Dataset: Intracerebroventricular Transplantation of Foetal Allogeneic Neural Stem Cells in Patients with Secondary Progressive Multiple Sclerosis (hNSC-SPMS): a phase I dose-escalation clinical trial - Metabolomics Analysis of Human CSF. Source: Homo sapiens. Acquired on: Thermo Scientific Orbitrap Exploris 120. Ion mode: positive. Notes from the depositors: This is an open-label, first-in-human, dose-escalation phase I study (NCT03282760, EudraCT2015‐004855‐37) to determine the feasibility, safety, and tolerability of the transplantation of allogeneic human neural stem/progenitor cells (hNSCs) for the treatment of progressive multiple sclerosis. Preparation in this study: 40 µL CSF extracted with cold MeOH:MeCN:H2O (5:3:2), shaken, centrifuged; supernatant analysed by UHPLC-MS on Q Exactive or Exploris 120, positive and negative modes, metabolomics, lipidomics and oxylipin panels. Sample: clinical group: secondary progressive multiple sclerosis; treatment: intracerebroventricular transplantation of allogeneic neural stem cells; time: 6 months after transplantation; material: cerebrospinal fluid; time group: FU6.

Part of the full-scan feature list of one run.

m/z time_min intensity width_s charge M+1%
85.076 3.23 7.7e5 2 - -
647.166 3.24 6.9e6 2 1 59
642.211 3.24 6.9e6 2 1 57
359.316 3.25 1.8e6 2 1 22
341.305 3.25 9.4e5 2 1 25
690.141 3.26 1.6e6 1 1 61
695.097 3.26 1.5e6 2 1 56
669.242 3.27 7.7e5 3 1 56
619.099 3.30 1.5e6 3 1 45
628.195 3.31 1.3e8 3 - -
631.193 3.31 1.9e7 3 - -
224.063 3.31 3.1e6 2 1 8
656.227 3.31 2.7e6 3 1 54
614.165 3.31 8.8e5 2 1 33
633.150 3.31 4.7e8 2 1 57
223.064 3.31 2.1e7 2 1 6
593.158 3.31 1.9e7 2 1 49
371.101 3.31 1.8e7 2 1 24
445.120 3.31 8.3e6 2 1 31
355.070 3.31 4.3e6 2 1 22
611.169 3.31 4.3e6 3 1 59
389.112 3.31 1.3e6 2 1 28
297.082 3.31 1.3e6 2 - -
649.124 3.32 1.3e6 3 1 55
248.059 3.32 1.1e6 3 - -
701.138 3.32 3.7e6 3 1 50
655.133 3.32 3.1e6 3 1 50
146.980 3.32 2.5e6 2 - -
577.127 3.32 1.3e6 2 1 56
241.074 3.32 1.2e6 3 - -
629.196 3.33 7.9e7 3 - -
630.194 3.33 5.4e7 3 - -
632.190 3.33 6.2e6 3 - -
658.223 3.33 8.5e5 3 - -
146.980 3.34 4.4e6 2 - -
559.132 3.35 2.2e6 20 1 38
785.147 3.36 2.9e6 2 1 65
359.316 3.38 1.4e6 2 1 24
381.298 3.38 1.0e6 1 1 19
857.186 3.39 7.5e6 5 1 77
783.167 3.40 5.3e6 2 1 70
852.231 3.40 2.9e6 3 1 76
778.212 3.40 2.3e6 1 1 74
707.170 3.42 1.3e6 2 1 60
762.181 3.45 1.2e6 3 1 66
912.198 3.47 9.7e5 3 1 80
85.076 3.47 9.7e5 4 - -
917.153 3.47 8.4e5 3 1 78
924.271 3.55 2.3e6 7 1 84
929.226 3.55 4.1e6 8 1 87
721.185 3.55 1.1e6 4 1 62
785.147 3.56 1.1e6 2 1 72
716.230 3.56 8.2e5 4 1 61
85.076 3.59 7.9e5 1 - -
430.914 3.60 1.1e6 24 - -
362.926 3.60 1.0e6 24 - -
723.165 3.61 1.1e6 2 1 59
90.977 3.61 2.0e6 17 - -
158.964 3.61 9.5e5 20 - -
709.149 3.64 2.1e6 2 1 57
704.193 3.64 1.1e6 2 1 62
85.076 3.66 8.5e5 1 - -
785.149 3.68 3.1e6 2 1 62
81.045 3.69 6.2e6 1 1 3
113.071 3.69 2.0e6 1 1 4
124.087 3.69 1.9e6 1 - -
742.196 3.69 5.6e6 4 1 76
745.192 3.69 8.1e5 3 - -
297.083 3.69 7.5e5 4 - -
781.188 3.70 1.4e8 4 1 73
776.233 3.70 6.8e7 4 1 72
741.196 3.70 8.6e6 4 - -
744.194 3.70 1.9e6 4 - -
355.070 3.70 1.0e6 4 1 24
803.170 3.71 2.9e6 4 1 74
371.101 3.71 2.8e6 4 - -
804.266 3.71 1.1e6 4 - -
519.139 3.71 2.9e6 3 1 49
445.120 3.71 1.8e6 4 - -
223.064 3.71 9.9e5 4 1 7
573.147 3.72 1.1e7 2 1 45
568.192 3.72 6.0e6 2 1 43
802.248 3.73 1.2e6 2 1 61
80.050 3.73 8.1e5 23 - -
709.149 3.74 5.0e6 2 1 61
704.193 3.74 2.2e6 2 1 54
669.156 3.74 1.3e6 2 1 44
785.147 3.74 2.0e6 2 1 65
780.192 3.74 8.7e5 2 - -
74.096 3.75 1.4e6 6 - -
113.071 3.77 7.5e5 2 - -
425.215 3.78 3.6e6 3 1 23
595.223 3.78 2.6e6 2 1 43
540.890 3.78 8.2e5 2 - -
633.151 3.78 4.5e6 3 1 52
559.132 3.78 3.6e6 3 1 44
543.100 3.78 2.6e6 2 1 39
485.113 3.78 1.7e6 3 1 33
608.877 3.78 7.6e5 2 1 13
226.951 3.79 2.0e7 2 1 3
